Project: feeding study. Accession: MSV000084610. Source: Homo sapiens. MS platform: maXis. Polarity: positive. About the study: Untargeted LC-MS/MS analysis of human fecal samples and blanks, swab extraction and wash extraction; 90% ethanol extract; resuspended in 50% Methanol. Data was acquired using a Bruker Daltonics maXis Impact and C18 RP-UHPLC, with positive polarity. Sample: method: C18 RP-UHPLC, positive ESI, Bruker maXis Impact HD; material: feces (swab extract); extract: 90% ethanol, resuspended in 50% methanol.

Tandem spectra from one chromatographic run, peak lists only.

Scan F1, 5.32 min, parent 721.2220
<peakList>
  <pt mass_to_charge="73.033" y="13"/>
  <pt mass_to_charge="80.059" y="12"/>
  <pt mass_to_charge="87.049" y="15"/>
  <pt mass_to_charge="89.064" y="60"/>
  <pt mass_to_charge="102.073" y="33"/>
  <pt mass_to_charge="117.097" y="6"/>
  <pt mass_to_charge="124.087" y="36"/>
  <pt mass_to_charge="131.077" y="7"/>
  <pt mass_to_charge="133.092" y="100"/>
  <pt mass_to_charge="134.096" y="7"/>
  <pt mass_to_charge="146.101" y="18"/>
  <pt mass_to_charge="155.107" y="13"/>
  <pt mass_to_charge="168.115" y="6"/>
  <pt mass_to_charge="175.105" y="5"/>
  <pt mass_to_charge="177.121" y="42"/>
  <pt mass_to_charge="178.124" y="4"/>
  <pt mass_to_charge="221.149" y="8"/>
</peakList>

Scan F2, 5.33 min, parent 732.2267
<peakList>
  <pt mass_to_charge="73.033" y="11"/>
  <pt mass_to_charge="80.059" y="11"/>
  <pt mass_to_charge="87.049" y="14"/>
  <pt mass_to_charge="89.065" y="56"/>
  <pt mass_to_charge="102.073" y="31"/>
  <pt mass_to_charge="113.065" y="4"/>
  <pt mass_to_charge="117.097" y="6"/>
  <pt mass_to_charge="124.087" y="36"/>
  <pt mass_to_charge="131.077" y="7"/>
  <pt mass_to_charge="133.093" y="100"/>
  <pt mass_to_charge="134.096" y="7"/>
  <pt mass_to_charge="146.101" y="20"/>
  <pt mass_to_charge="155.107" y="14"/>
  <pt mass_to_charge="168.115" y="6"/>
  <pt mass_to_charge="175.105" y="6"/>
  <pt mass_to_charge="177.121" y="44"/>
  <pt mass_to_charge="199.135" y="4"/>
  <pt mass_to_charge="221.149" y="9"/>
</peakList>

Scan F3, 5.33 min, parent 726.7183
<peakList>
  <pt mass_to_charge="73.033" y="13"/>
  <pt mass_to_charge="80.059" y="13"/>
  <pt mass_to_charge="87.049" y="17"/>
  <pt mass_to_charge="89.065" y="65"/>
  <pt mass_to_charge="102.073" y="36"/>
  <pt mass_to_charge="117.097" y="7"/>
  <pt mass_to_charge="124.087" y="37"/>
  <pt mass_to_charge="131.077" y="8"/>
  <pt mass_to_charge="133.092" y="100"/>
  <pt mass_to_charge="134.096" y="5"/>
  <pt mass_to_charge="144.084" y="7"/>
  <pt mass_to_charge="146.101" y="20"/>
  <pt mass_to_charge="155.107" y="12"/>
  <pt mass_to_charge="166.098" y="5"/>
  <pt mass_to_charge="168.115" y="6"/>
  <pt mass_to_charge="175.105" y="5"/>
  <pt mass_to_charge="177.121" y="43"/>
  <pt mass_to_charge="221.149" y="9"/>
</peakList>

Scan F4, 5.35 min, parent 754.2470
<peakList>
  <pt mass_to_charge="73.033" y="11"/>
  <pt mass_to_charge="80.060" y="11"/>
  <pt mass_to_charge="87.049" y="15"/>
  <pt mass_to_charge="89.065" y="57"/>
  <pt mass_to_charge="102.073" y="30"/>
  <pt mass_to_charge="113.066" y="4"/>
  <pt mass_to_charge="117.098" y="7"/>
  <pt mass_to_charge="124.088" y="36"/>
  <pt mass_to_charge="131.077" y="8"/>
  <pt mass_to_charge="133.093" y="100"/>
  <pt mass_to_charge="134.097" y="7"/>
  <pt mass_to_charge="146.102" y="21"/>
  <pt mass_to_charge="155.108" y="14"/>
  <pt mass_to_charge="168.116" y="7"/>
  <pt mass_to_charge="175.106" y="6"/>
  <pt mass_to_charge="177.122" y="47"/>
  <pt mass_to_charge="199.136" y="4"/>
  <pt mass_to_charge="221.150" y="10"/>
</peakList>

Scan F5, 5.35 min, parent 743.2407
<peakList>
  <pt mass_to_charge="73.033" y="12"/>
  <pt mass_to_charge="80.059" y="13"/>
  <pt mass_to_charge="87.049" y="14"/>
  <pt mass_to_charge="89.065" y="57"/>
  <pt mass_to_charge="102.073" y="31"/>
  <pt mass_to_charge="113.066" y="4"/>
  <pt mass_to_charge="117.097" y="6"/>
  <pt mass_to_charge="124.088" y="37"/>
  <pt mass_to_charge="131.077" y="7"/>
  <pt mass_to_charge="133.093" y="100"/>
  <pt mass_to_charge="134.097" y="6"/>
  <pt mass_to_charge="146.102" y="20"/>
  <pt mass_to_charge="155.108" y="14"/>
  <pt mass_to_charge="168.116" y="6"/>
  <pt mass_to_charge="175.106" y="5"/>
  <pt mass_to_charge="177.122" y="44"/>
  <pt mass_to_charge="221.150" y="9"/>
</peakList>

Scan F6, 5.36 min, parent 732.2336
<peakList>
  <pt mass_to_charge="73.033" y="11"/>
  <pt mass_to_charge="80.059" y="12"/>
  <pt mass_to_charge="87.049" y="16"/>
  <pt mass_to_charge="89.065" y="58"/>
  <pt mass_to_charge="102.073" y="38"/>
  <pt mass_to_charge="113.066" y="4"/>
  <pt mass_to_charge="117.098" y="6"/>
  <pt mass_to_charge="124.088" y="38"/>
  <pt mass_to_charge="131.078" y="8"/>
  <pt mass_to_charge="133.093" y="100"/>
  <pt mass_to_charge="134.097" y="7"/>
  <pt mass_to_charge="146.101" y="22"/>
  <pt mass_to_charge="155.108" y="15"/>
  <pt mass_to_charge="168.116" y="5"/>
  <pt mass_to_charge="175.106" y="5"/>
  <pt mass_to_charge="177.122" y="40"/>
  <pt mass_to_charge="221.150" y="8"/>
</peakList>

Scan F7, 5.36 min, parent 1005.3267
<peakList>
  <pt mass_to_charge="87.049" y="14"/>
  <pt mass_to_charge="89.065" y="45"/>
  <pt mass_to_charge="102.073" y="16"/>
  <pt mass_to_charge="113.066" y="5"/>
  <pt mass_to_charge="117.097" y="8"/>
  <pt mass_to_charge="124.088" y="23"/>
  <pt mass_to_charge="131.078" y="9"/>
  <pt mass_to_charge="133.093" y="100"/>
  <pt mass_to_charge="134.097" y="7"/>
  <pt mass_to_charge="146.102" y="17"/>
  <pt mass_to_charge="155.108" y="13"/>
  <pt mass_to_charge="168.116" y="8"/>
  <pt mass_to_charge="175.106" y="10"/>
  <pt mass_to_charge="177.122" y="52"/>
  <pt mass_to_charge="178.125" y="5"/>
  <pt mass_to_charge="199.136" y="7"/>
  <pt mass_to_charge="221.150" y="16"/>
  <pt mass_to_charge="265.179" y="6"/>
</peakList>

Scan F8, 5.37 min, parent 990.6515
<peakList>
  <pt mass_to_charge="80.059" y="5"/>
  <pt mass_to_charge="87.049" y="14"/>
  <pt mass_to_charge="89.065" y="46"/>
  <pt mass_to_charge="102.073" y="17"/>
  <pt mass_to_charge="113.066" y="6"/>
  <pt mass_to_charge="117.098" y="8"/>
  <pt mass_to_charge="124.087" y="26"/>
  <pt mass_to_charge="131.077" y="10"/>
  <pt mass_to_charge="133.093" y="100"/>
  <pt mass_to_charge="134.097" y="7"/>
  <pt mass_to_charge="146.102" y="20"/>
  <pt mass_to_charge="155.107" y="15"/>
  <pt mass_to_charge="168.116" y="8"/>
  <pt mass_to_charge="175.106" y="9"/>
  <pt mass_to_charge="177.122" y="53"/>
  <pt mass_to_charge="190.130" y="5"/>
  <pt mass_to_charge="199.136" y="7"/>
  <pt mass_to_charge="221.150" y="16"/>
</peakList>

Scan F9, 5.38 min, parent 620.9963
<peakList>
  <pt mass_to_charge="73.031" y="22"/>
  <pt mass_to_charge="80.058" y="18"/>
  <pt mass_to_charge="87.047" y="16"/>
  <pt mass_to_charge="89.063" y="71"/>
  <pt mass_to_charge="102.071" y="40"/>
  <pt mass_to_charge="111.077" y="4"/>
  <pt mass_to_charge="117.095" y="6"/>
  <pt mass_to_charge="124.085" y="41"/>
  <pt mass_to_charge="131.075" y="6"/>
  <pt mass_to_charge="133.090" y="100"/>
  <pt mass_to_charge="134.094" y="6"/>
  <pt mass_to_charge="146.099" y="16"/>
  <pt mass_to_charge="155.104" y="11"/>
  <pt mass_to_charge="168.112" y="4"/>
  <pt mass_to_charge="177.118" y="36"/>
  <pt mass_to_charge="221.145" y="6"/>
</peakList>

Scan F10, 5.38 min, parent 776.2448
<peakList>
  <pt mass_to_charge="73.031" y="10"/>
  <pt mass_to_charge="80.058" y="11"/>
  <pt mass_to_charge="87.047" y="13"/>
  <pt mass_to_charge="89.063" y="53"/>
  <pt mass_to_charge="102.071" y="30"/>
  <pt mass_to_charge="117.095" y="7"/>
  <pt mass_to_charge="124.085" y="36"/>
  <pt mass_to_charge="131.074" y="8"/>
  <pt mass_to_charge="133.090" y="100"/>
  <pt mass_to_charge="134.094" y="6"/>
  <pt mass_to_charge="146.099" y="21"/>
  <pt mass_to_charge="155.104" y="14"/>
  <pt mass_to_charge="168.112" y="7"/>
  <pt mass_to_charge="175.102" y="6"/>
  <pt mass_to_charge="177.118" y="44"/>
  <pt mass_to_charge="199.131" y="5"/>
  <pt mass_to_charge="221.145" y="9"/>
</peakList>

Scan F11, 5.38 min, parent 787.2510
<peakList>
  <pt mass_to_charge="73.031" y="10"/>
  <pt mass_to_charge="80.058" y="10"/>
  <pt mass_to_charge="87.047" y="14"/>
  <pt mass_to_charge="89.063" y="53"/>
  <pt mass_to_charge="102.071" y="30"/>
  <pt mass_to_charge="113.064" y="4"/>
  <pt mass_to_charge="117.095" y="7"/>
  <pt mass_to_charge="124.085" y="35"/>
  <pt mass_to_charge="131.075" y="8"/>
  <pt mass_to_charge="133.090" y="100"/>
  <pt mass_to_charge="134.094" y="7"/>
  <pt mass_to_charge="146.098" y="20"/>
  <pt mass_to_charge="155.104" y="15"/>
  <pt mass_to_charge="168.112" y="7"/>
  <pt mass_to_charge="175.102" y="7"/>
  <pt mass_to_charge="177.118" y="45"/>
  <pt mass_to_charge="199.132" y="4"/>
  <pt mass_to_charge="221.145" y="10"/>
</peakList>

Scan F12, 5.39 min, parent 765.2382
<peakList>
  <pt mass_to_charge="73.032" y="10"/>
  <pt mass_to_charge="80.058" y="12"/>
  <pt mass_to_charge="87.047" y="16"/>
  <pt mass_to_charge="89.063" y="57"/>
  <pt mass_to_charge="102.071" y="35"/>
  <pt mass_to_charge="113.063" y="5"/>
  <pt mass_to_charge="117.095" y="6"/>
  <pt mass_to_charge="124.085" y="38"/>
  <pt mass_to_charge="131.074" y="8"/>
  <pt mass_to_charge="133.090" y="100"/>
  <pt mass_to_charge="134.093" y="7"/>
  <pt mass_to_charge="146.098" y="20"/>
  <pt mass_to_charge="155.104" y="14"/>
  <pt mass_to_charge="168.112" y="7"/>
  <pt mass_to_charge="175.102" y="7"/>
  <pt mass_to_charge="177.118" y="44"/>
  <pt mass_to_charge="199.132" y="4"/>
  <pt mass_to_charge="221.145" y="8"/>
</peakList>

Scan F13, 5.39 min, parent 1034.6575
<peakList>
  <pt mass_to_charge="87.048" y="13"/>
  <pt mass_to_charge="89.063" y="46"/>
  <pt mass_to_charge="102.071" y="15"/>
  <pt mass_to_charge="113.063" y="6"/>
  <pt mass_to_charge="117.095" y="9"/>
  <pt mass_to_charge="124.085" y="23"/>
  <pt mass_to_charge="131.075" y="11"/>
  <pt mass_to_charge="133.090" y="100"/>
  <pt mass_to_charge="134.093" y="7"/>
  <pt mass_to_charge="146.099" y="18"/>
  <pt mass_to_charge="155.104" y="13"/>
  <pt mass_to_charge="168.112" y="9"/>
  <pt mass_to_charge="175.102" y="10"/>
  <pt mass_to_charge="177.118" y="50"/>
  <pt mass_to_charge="190.126" y="5"/>
  <pt mass_to_charge="199.132" y="8"/>
  <pt mass_to_charge="221.146" y="14"/>
  <pt mass_to_charge="265.173" y="6"/>
</peakList>

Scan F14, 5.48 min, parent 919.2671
<peakList>
  <pt mass_to_charge="73.026" y="6"/>
  <pt mass_to_charge="80.052" y="7"/>
  <pt mass_to_charge="87.041" y="13"/>
  <pt mass_to_charge="89.057" y="49"/>
  <pt mass_to_charge="102.064" y="23"/>
  <pt mass_to_charge="113.055" y="5"/>
  <pt mass_to_charge="117.086" y="9"/>
  <pt mass_to_charge="124.076" y="31"/>
  <pt mass_to_charge="131.065" y="9"/>
  <pt mass_to_charge="133.081" y="100"/>
  <pt mass_to_charge="134.084" y="7"/>
  <pt mass_to_charge="146.088" y="22"/>
  <pt mass_to_charge="155.093" y="14"/>
  <pt mass_to_charge="168.100" y="10"/>
  <pt mass_to_charge="175.089" y="9"/>
  <pt mass_to_charge="177.105" y="53"/>
  <pt mass_to_charge="199.117" y="7"/>
  <pt mass_to_charge="221.130" y="14"/>
</peakList>

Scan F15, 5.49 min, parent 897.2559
<peakList>
  <pt mass_to_charge="73.026" y="7"/>
  <pt mass_to_charge="80.052" y="8"/>
  <pt mass_to_charge="87.041" y="14"/>
  <pt mass_to_charge="89.057" y="50"/>
  <pt mass_to_charge="102.064" y="24"/>
  <pt mass_to_charge="113.055" y="5"/>
  <pt mass_to_charge="117.086" y="8"/>
  <pt mass_to_charge="124.076" y="30"/>
  <pt mass_to_charge="131.065" y="10"/>
  <pt mass_to_charge="133.081" y="100"/>
  <pt mass_to_charge="134.084" y="7"/>
  <pt mass_to_charge="146.088" y="22"/>
  <pt mass_to_charge="155.093" y="14"/>
  <pt mass_to_charge="168.100" y="9"/>
  <pt mass_to_charge="175.089" y="7"/>
  <pt mass_to_charge="177.105" y="50"/>
  <pt mass_to_charge="199.118" y="6"/>
  <pt mass_to_charge="221.129" y="12"/>
</peakList>

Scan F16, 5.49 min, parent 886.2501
<peakList>
  <pt mass_to_charge="73.026" y="6"/>
  <pt mass_to_charge="80.052" y="9"/>
  <pt mass_to_charge="87.041" y="14"/>
  <pt mass_to_charge="89.057" y="51"/>
  <pt mass_to_charge="102.064" y="27"/>
  <pt mass_to_charge="113.055" y="6"/>
  <pt mass_to_charge="117.086" y="9"/>
  <pt mass_to_charge="124.076" y="33"/>
  <pt mass_to_charge="131.065" y="9"/>
  <pt mass_to_charge="133.081" y="100"/>
  <pt mass_to_charge="134.084" y="7"/>
  <pt mass_to_charge="146.088" y="25"/>
  <pt mass_to_charge="155.093" y="14"/>
  <pt mass_to_charge="168.100" y="10"/>
  <pt mass_to_charge="175.089" y="8"/>
  <pt mass_to_charge="177.105" y="49"/>
  <pt mass_to_charge="199.117" y="6"/>
  <pt mass_to_charge="221.130" y="11"/>
</peakList>

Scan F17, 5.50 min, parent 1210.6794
<peakList>
  <pt mass_to_charge="87.041" y="13"/>
  <pt mass_to_charge="89.057" y="48"/>
  <pt mass_to_charge="102.064" y="11"/>
  <pt mass_to_charge="113.055" y="7"/>
  <pt mass_to_charge="117.087" y="11"/>
  <pt mass_to_charge="124.076" y="16"/>
  <pt mass_to_charge="131.065" y="11"/>
  <pt mass_to_charge="133.081" y="100"/>
  <pt mass_to_charge="134.084" y="7"/>
  <pt mass_to_charge="146.088" y="13"/>
  <pt mass_to_charge="155.093" y="10"/>
  <pt mass_to_charge="168.100" y="8"/>
  <pt mass_to_charge="175.089" y="12"/>
  <pt mass_to_charge="177.105" y="55"/>
  <pt mass_to_charge="199.117" y="6"/>
  <pt mass_to_charge="219.113" y="6"/>
  <pt mass_to_charge="221.129" y="16"/>
  <pt mass_to_charge="265.153" y="7"/>
</peakList>

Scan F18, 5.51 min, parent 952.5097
<peakList>
  <pt mass_to_charge="73.024" y="6"/>
  <pt mass_to_charge="80.050" y="7"/>
  <pt mass_to_charge="87.039" y="14"/>
  <pt mass_to_charge="89.054" y="51"/>
  <pt mass_to_charge="102.061" y="20"/>
  <pt mass_to_charge="117.083" y="8"/>
  <pt mass_to_charge="124.072" y="28"/>
  <pt mass_to_charge="131.061" y="9"/>
  <pt mass_to_charge="133.077" y="100"/>
  <pt mass_to_charge="134.080" y="7"/>
  <pt mass_to_charge="144.067" y="6"/>
  <pt mass_to_charge="146.084" y="22"/>
  <pt mass_to_charge="155.088" y="13"/>
  <pt mass_to_charge="168.095" y="11"/>
  <pt mass_to_charge="175.084" y="9"/>
  <pt mass_to_charge="177.100" y="52"/>
  <pt mass_to_charge="199.111" y="6"/>
  <pt mass_to_charge="221.123" y="13"/>
</peakList>

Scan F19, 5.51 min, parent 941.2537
<peakList>
  <pt mass_to_charge="73.024" y="6"/>
  <pt mass_to_charge="80.049" y="6"/>
  <pt mass_to_charge="87.039" y="14"/>
  <pt mass_to_charge="89.054" y="49"/>
  <pt mass_to_charge="102.061" y="22"/>
  <pt mass_to_charge="113.052" y="6"/>
  <pt mass_to_charge="117.083" y="9"/>
  <pt mass_to_charge="124.072" y="31"/>
  <pt mass_to_charge="131.061" y="10"/>
  <pt mass_to_charge="133.077" y="100"/>
  <pt mass_to_charge="134.080" y="7"/>
  <pt mass_to_charge="146.084" y="21"/>
  <pt mass_to_charge="155.088" y="13"/>
  <pt mass_to_charge="168.095" y="10"/>
  <pt mass_to_charge="175.084" y="9"/>
  <pt mass_to_charge="177.100" y="54"/>
  <pt mass_to_charge="199.112" y="6"/>
  <pt mass_to_charge="221.123" y="14"/>
</peakList>

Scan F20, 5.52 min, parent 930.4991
<peakList>
  <pt mass_to_charge="73.024" y="6"/>
  <pt mass_to_charge="80.050" y="7"/>
  <pt mass_to_charge="87.039" y="14"/>
  <pt mass_to_charge="89.054" y="51"/>
  <pt mass_to_charge="102.061" y="22"/>
  <pt mass_to_charge="113.052" y="6"/>
  <pt mass_to_charge="117.083" y="8"/>
  <pt mass_to_charge="124.072" y="29"/>
  <pt mass_to_charge="131.062" y="9"/>
  <pt mass_to_charge="133.077" y="100"/>
  <pt mass_to_charge="134.080" y="6"/>
  <pt mass_to_charge="146.084" y="21"/>
  <pt mass_to_charge="155.088" y="13"/>
  <pt mass_to_charge="168.095" y="10"/>
  <pt mass_to_charge="175.084" y="9"/>
  <pt mass_to_charge="177.100" y="48"/>
  <pt mass_to_charge="199.112" y="6"/>
  <pt mass_to_charge="221.123" y="13"/>
</peakList>

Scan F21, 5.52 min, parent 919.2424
<peakList>
  <pt mass_to_charge="80.049" y="7"/>
  <pt mass_to_charge="87.039" y="14"/>
  <pt mass_to_charge="89.054" y="50"/>
  <pt mass_to_charge="102.061" y="22"/>
  <pt mass_to_charge="117.083" y="9"/>
  <pt mass_to_charge="124.072" y="29"/>
  <pt mass_to_charge="131.061" y="10"/>
  <pt mass_to_charge="133.077" y="100"/>
  <pt mass_to_charge="134.080" y="8"/>
  <pt mass_to_charge="144.067" y="6"/>
  <pt mass_to_charge="146.084" y="21"/>
  <pt mass_to_charge="155.088" y="16"/>
  <pt mass_to_charge="166.079" y="7"/>
  <pt mass_to_charge="168.096" y="10"/>
  <pt mass_to_charge="175.084" y="8"/>
  <pt mass_to_charge="177.100" y="55"/>
  <pt mass_to_charge="199.112" y="7"/>
  <pt mass_to_charge="221.123" y="12"/>
</peakList>

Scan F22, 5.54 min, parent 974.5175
<peakList>
  <pt mass_to_charge="80.049" y="6"/>
  <pt mass_to_charge="87.038" y="14"/>
  <pt mass_to_charge="89.054" y="50"/>
  <pt mass_to_charge="102.060" y="19"/>
  <pt mass_to_charge="117.083" y="9"/>
  <pt mass_to_charge="124.072" y="25"/>
  <pt mass_to_charge="131.061" y="9"/>
  <pt mass_to_charge="133.076" y="100"/>
  <pt mass_to_charge="134.079" y="6"/>
  <pt mass_to_charge="144.067" y="9"/>
  <pt mass_to_charge="146.083" y="17"/>
  <pt mass_to_charge="155.088" y="11"/>
  <pt mass_to_charge="166.078" y="8"/>
  <pt mass_to_charge="168.095" y="9"/>
  <pt mass_to_charge="175.084" y="9"/>
  <pt mass_to_charge="177.099" y="52"/>
  <pt mass_to_charge="199.111" y="6"/>
  <pt mass_to_charge="221.122" y="15"/>
</peakList>

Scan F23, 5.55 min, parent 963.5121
<peakList>
  <pt mass_to_charge="80.049" y="7"/>
  <pt mass_to_charge="87.038" y="14"/>
  <pt mass_to_charge="89.054" y="48"/>
  <pt mass_to_charge="102.060" y="20"/>
  <pt mass_to_charge="117.083" y="8"/>
  <pt mass_to_charge="124.072" y="29"/>
  <pt mass_to_charge="131.061" y="8"/>
  <pt mass_to_charge="133.076" y="100"/>
  <pt mass_to_charge="134.080" y="7"/>
  <pt mass_to_charge="144.067" y="10"/>
  <pt mass_to_charge="146.083" y="19"/>
  <pt mass_to_charge="155.088" y="12"/>
  <pt mass_to_charge="166.078" y="10"/>
  <pt mass_to_charge="168.095" y="11"/>
  <pt mass_to_charge="175.084" y="9"/>
  <pt mass_to_charge="177.099" y="52"/>
  <pt mass_to_charge="188.089" y="7"/>
  <pt mass_to_charge="221.122" y="15"/>
</peakList>

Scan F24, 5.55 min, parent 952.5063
<peakList>
  <pt mass_to_charge="73.024" y="7"/>
  <pt mass_to_charge="87.038" y="13"/>
  <pt mass_to_charge="89.054" y="54"/>
  <pt mass_to_charge="102.060" y="21"/>
  <pt mass_to_charge="117.083" y="9"/>
  <pt mass_to_charge="124.072" y="29"/>
  <pt mass_to_charge="131.061" y="9"/>
  <pt mass_to_charge="133.076" y="100"/>
  <pt mass_to_charge="144.066" y="12"/>
  <pt mass_to_charge="146.083" y="20"/>
  <pt mass_to_charge="155.088" y="13"/>
  <pt mass_to_charge="166.078" y="11"/>
  <pt mass_to_charge="168.094" y="9"/>
  <pt mass_to_charge="175.082" y="9"/>
  <pt mass_to_charge="177.099" y="55"/>
  <pt mass_to_charge="188.090" y="8"/>
  <pt mass_to_charge="190.106" y="7"/>
  <pt mass_to_charge="221.122" y="15"/>
</peakList>

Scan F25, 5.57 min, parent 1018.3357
<peakList>
  <pt mass_to_charge="87.042" y="14"/>
  <pt mass_to_charge="89.058" y="50"/>
  <pt mass_to_charge="102.065" y="15"/>
  <pt mass_to_charge="117.088" y="9"/>
  <pt mass_to_charge="124.078" y="23"/>
  <pt mass_to_charge="131.067" y="7"/>
  <pt mass_to_charge="133.082" y="100"/>
  <pt mass_to_charge="134.086" y="8"/>
  <pt mass_to_charge="144.073" y="12"/>
  <pt mass_to_charge="146.090" y="18"/>
  <pt mass_to_charge="155.094" y="10"/>
  <pt mass_to_charge="166.085" y="14"/>
  <pt mass_to_charge="168.102" y="9"/>
  <pt mass_to_charge="175.091" y="11"/>
  <pt mass_to_charge="177.107" y="51"/>
  <pt mass_to_charge="188.098" y="11"/>
  <pt mass_to_charge="210.111" y="6"/>
  <pt mass_to_charge="221.132" y="16"/>
</peakList>

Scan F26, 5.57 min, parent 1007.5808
<peakList>
  <pt mass_to_charge="87.042" y="12"/>
  <pt mass_to_charge="89.058" y="53"/>
  <pt mass_to_charge="102.065" y="16"/>
  <pt mass_to_charge="117.088" y="8"/>
  <pt mass_to_charge="124.077" y="23"/>
  <pt mass_to_charge="131.066" y="9"/>
  <pt mass_to_charge="133.082" y="100"/>
  <pt mass_to_charge="144.073" y="13"/>
  <pt mass_to_charge="146.090" y="17"/>
  <pt mass_to_charge="155.095" y="11"/>
  <pt mass_to_charge="166.086" y="12"/>
  <pt mass_to_charge="168.102" y="8"/>
  <pt mass_to_charge="175.091" y="7"/>
  <pt mass_to_charge="177.107" y="55"/>
  <pt mass_to_charge="188.099" y="10"/>
  <pt mass_to_charge="199.120" y="7"/>
  <pt mass_to_charge="210.110" y="9"/>
  <pt mass_to_charge="221.132" y="16"/>
</peakList>

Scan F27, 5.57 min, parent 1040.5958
<peakList>
  <pt mass_to_charge="87.042" y="14"/>
  <pt mass_to_charge="89.058" y="50"/>
  <pt mass_to_charge="102.065" y="14"/>
  <pt mass_to_charge="117.089" y="11"/>
  <pt mass_to_charge="124.078" y="20"/>
  <pt mass_to_charge="131.067" y="9"/>
  <pt mass_to_charge="133.082" y="100"/>
  <pt mass_to_charge="144.073" y="18"/>
  <pt mass_to_charge="146.090" y="17"/>
  <pt mass_to_charge="155.095" y="9"/>
  <pt mass_to_charge="166.085" y="18"/>
  <pt mass_to_charge="168.102" y="7"/>
  <pt mass_to_charge="175.091" y="9"/>
  <pt mass_to_charge="177.107" y="58"/>
  <pt mass_to_charge="188.098" y="12"/>
  <pt mass_to_charge="199.120" y="8"/>
  <pt mass_to_charge="210.110" y="8"/>
  <pt mass_to_charge="221.132" y="17"/>
</peakList>

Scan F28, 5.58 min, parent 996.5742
<peakList>
  <pt mass_to_charge="87.042" y="14"/>
  <pt mass_to_charge="89.058" y="47"/>
  <pt mass_to_charge="102.065" y="17"/>
  <pt mass_to_charge="117.088" y="11"/>
  <pt mass_to_charge="124.077" y="23"/>
  <pt mass_to_charge="131.067" y="9"/>
  <pt mass_to_charge="133.082" y="100"/>
  <pt mass_to_charge="144.073" y="18"/>
  <pt mass_to_charge="146.090" y="18"/>
  <pt mass_to_charge="155.095" y="10"/>
  <pt mass_to_charge="166.086" y="21"/>
  <pt mass_to_charge="168.102" y="8"/>
  <pt mass_to_charge="175.090" y="8"/>
  <pt mass_to_charge="177.107" y="54"/>
  <pt mass_to_charge="188.098" y="16"/>
  <pt mass_to_charge="210.110" y="8"/>
  <pt mass_to_charge="221.132" y="18"/>
  <pt mass_to_charge="232.122" y="7"/>
</peakList>

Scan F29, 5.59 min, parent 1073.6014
<peakList>
  <pt mass_to_charge="87.041" y="14"/>
  <pt mass_to_charge="89.057" y="50"/>
  <pt mass_to_charge="102.064" y="11"/>
  <pt mass_to_charge="113.056" y="7"/>
  <pt mass_to_charge="117.087" y="10"/>
  <pt mass_to_charge="124.077" y="17"/>
  <pt mass_to_charge="131.066" y="8"/>
  <pt mass_to_charge="133.081" y="100"/>
  <pt mass_to_charge="144.072" y="20"/>
  <pt mass_to_charge="146.089" y="11"/>
  <pt mass_to_charge="166.084" y="21"/>
  <pt mass_to_charge="168.101" y="7"/>
  <pt mass_to_charge="175.090" y="7"/>
  <pt mass_to_charge="177.106" y="54"/>
  <pt mass_to_charge="188.097" y="14"/>
  <pt mass_to_charge="210.109" y="9"/>
  <pt mass_to_charge="221.130" y="16"/>
  <pt mass_to_charge="232.121" y="8"/>
</peakList>

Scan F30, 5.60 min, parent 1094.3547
<peakList>
  <pt mass_to_charge="87.042" y="11"/>
  <pt mass_to_charge="89.057" y="46"/>
  <pt mass_to_charge="102.064" y="11"/>
  <pt mass_to_charge="113.056" y="8"/>
  <pt mass_to_charge="117.087" y="11"/>
  <pt mass_to_charge="124.077" y="13"/>
  <pt mass_to_charge="133.082" y="100"/>
  <pt mass_to_charge="134.086" y="8"/>
  <pt mass_to_charge="144.072" y="18"/>
  <pt mass_to_charge="146.089" y="12"/>
  <pt mass_to_charge="166.084" y="21"/>
  <pt mass_to_charge="175.090" y="10"/>
  <pt mass_to_charge="177.106" y="57"/>
  <pt mass_to_charge="188.097" y="14"/>
  <pt mass_to_charge="210.108" y="9"/>
  <pt mass_to_charge="221.131" y="17"/>
  <pt mass_to_charge="232.121" y="12"/>
  <pt mass_to_charge="265.156" y="8"/>
</peakList>
